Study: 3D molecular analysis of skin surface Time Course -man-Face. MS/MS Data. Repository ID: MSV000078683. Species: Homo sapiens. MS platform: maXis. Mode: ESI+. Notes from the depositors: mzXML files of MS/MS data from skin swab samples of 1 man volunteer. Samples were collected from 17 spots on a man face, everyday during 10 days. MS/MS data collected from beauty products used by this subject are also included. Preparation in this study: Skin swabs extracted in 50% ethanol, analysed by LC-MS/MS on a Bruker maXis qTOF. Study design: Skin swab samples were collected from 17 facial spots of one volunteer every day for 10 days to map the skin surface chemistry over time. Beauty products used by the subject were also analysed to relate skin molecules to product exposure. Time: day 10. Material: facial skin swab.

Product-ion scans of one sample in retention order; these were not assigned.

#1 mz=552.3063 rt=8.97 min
strong (>30%): 142.9389 511.2838
medium (5-30%): 144.9415 277.1718 296.3430 298.3571 360.9131 362.9207 455.1017 479.3287 511.3867 511.9179 512.2869 513.2858 513.5042 514.2814 519.3433 529.2141 529.2980 530.3029 531.9418 533.3432 534.4787 547.2956 549.4582 550.4343 550.4664 550.6281 550.7139
weak (<5%): 94.9970 160.9525 285.0268 512.3728 531.2947 537.4506 550.5131

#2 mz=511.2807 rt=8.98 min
strong (>30%): 142.9380
medium (5-30%): 144.9360 332.9161 487.2924 511.2782
weak (<5%): 76.9670 99.0352 131.0989 143.9298 226.9521 267.8610 327.3183 373.1796 375.1314 378.0243 378.8916 382.9937 387.1766 398.3786 435.3359 441.3112 443.3037 469.2644 470.3472 509.3008 509.3726 509.4265 509.5568

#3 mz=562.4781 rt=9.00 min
strong (>30%): 562.4789
medium (5-30%): 115.0720 158.9615 202.7956 213.7526 226.9552 282.2816 298.7808 301.2111 354.0570 357.2738 362.9319 378.8141 416.9917 420.8658 430.9099 434.5266 453.2866 476.3184 476.3748 487.0112 493.2513 512.5669 547.0585 559.1440 559.3936 559.4547 560.3731 560.4980

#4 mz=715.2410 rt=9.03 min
strong (>30%): 164.9206 232.9102 300.8982 647.2589
medium (5-30%): 210.9247 220.9232 225.0723 226.9513 235.1221 242.9408 252.8805 278.9174 283.2653 293.1822 298.9147 301.9021 302.8873 302.9162 319.2307 428.2964 433.8833 442.2939 485.5536 499.8982 519.2570 566.8695 579.2560 648.2495 649.2432 666.5133 673.1736 692.7823 702.8452 712.7363 715.2448

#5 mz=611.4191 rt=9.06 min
strong (>30%): 611.4216
medium (5-30%): 135.0016 142.9383 164.9261 225.1861 226.9552 231.1960 253.1722 270.9778 278.2468 282.0545 282.2751 338.9682 369.3411 397.2595 404.9244 430.9166 570.0498 578.8939 582.4238 590.5937 601.4340 603.3879 607.3447 608.3751 608.4586 609.1707 609.5158 609.5524

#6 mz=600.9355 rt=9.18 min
strong (>30%): 115.1085 127.0606 132.9836 160.1081 214.1517 222.9994 226.9497 228.9531 232.1959 272.1981 294.9405 314.8583 362.9220 487.3194 498.9120 529.3753 546.3658 564.8681 566.8829 572.2810 590.7247 592.5352 598.3836 598.9135 599.4270
medium (5-30%): 291.2164 376.0576

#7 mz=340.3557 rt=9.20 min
strong (>30%): 100.0739 203.0680 267.2103 273.1742 338.0090 338.2103 338.3494 340.3575
medium (5-30%): 185.2055 270.9845 271.1647 299.1631 303.2841 338.1664 338.7375

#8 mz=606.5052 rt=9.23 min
strong (>30%): 226.9607 298.2583 327.2177 337.1531 406.9576 427.3544 430.9208 453.1810 573.1714 590.4777 603.5103 604.5374 606.4986
medium (5-30%): 257.2484 315.8443 355.0805 362.9128 377.1621 404.9245 450.3383 472.9194 536.3907 562.4674 568.4686 572.8760 583.8801 600.1218 601.4438 603.8917

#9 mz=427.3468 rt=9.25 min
strong (>30%): 226.9510
medium (5-30%): 147.1134 158.9615 198.9480 288.0219 294.9367 359.2176 360.1159 362.9011 377.7070 425.2892
weak (<5%): 368.3050

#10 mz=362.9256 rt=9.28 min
strong (>30%): 226.9507
medium (5-30%): 122.0670 158.9639 180.9824 227.9524 303.1830 321.2681 322.7574 360.3228 361.1438 361.1778 361.2403 361.3253

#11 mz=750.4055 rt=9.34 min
strong (>30%): 226.9455 235.1194 355.0690 401.1923 489.1571 524.1946 617.5450 639.3076 644.7996 654.3257 681.7479 693.3503 694.3604 695.3541 709.3851 710.3803 711.3803 712.2218 712.3829 720.0085 721.7131 725.4286 748.5215 748.7929
medium (5-30%): 209.1309 299.1870 321.2684 503.2374 617.4560 633.5335 684.4848 696.3710 741.9464 746.3387 746.9695 748.5860

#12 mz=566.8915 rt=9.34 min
strong (>30%): 226.9532 362.9255 430.9120
medium (5-30%): 158.9625 162.0200 204.8842 219.2199 227.1495 229.9961 231.0507 280.2256 294.9344 363.9381 366.6950 429.4840 431.1065 431.9145 432.1278 432.9102 434.2280 438.9606 496.9085 498.4403 498.9069 503.0454 534.3411 563.4635 563.9455 565.3123
weak (<5%): 227.9451 364.9173 431.7349 564.6405
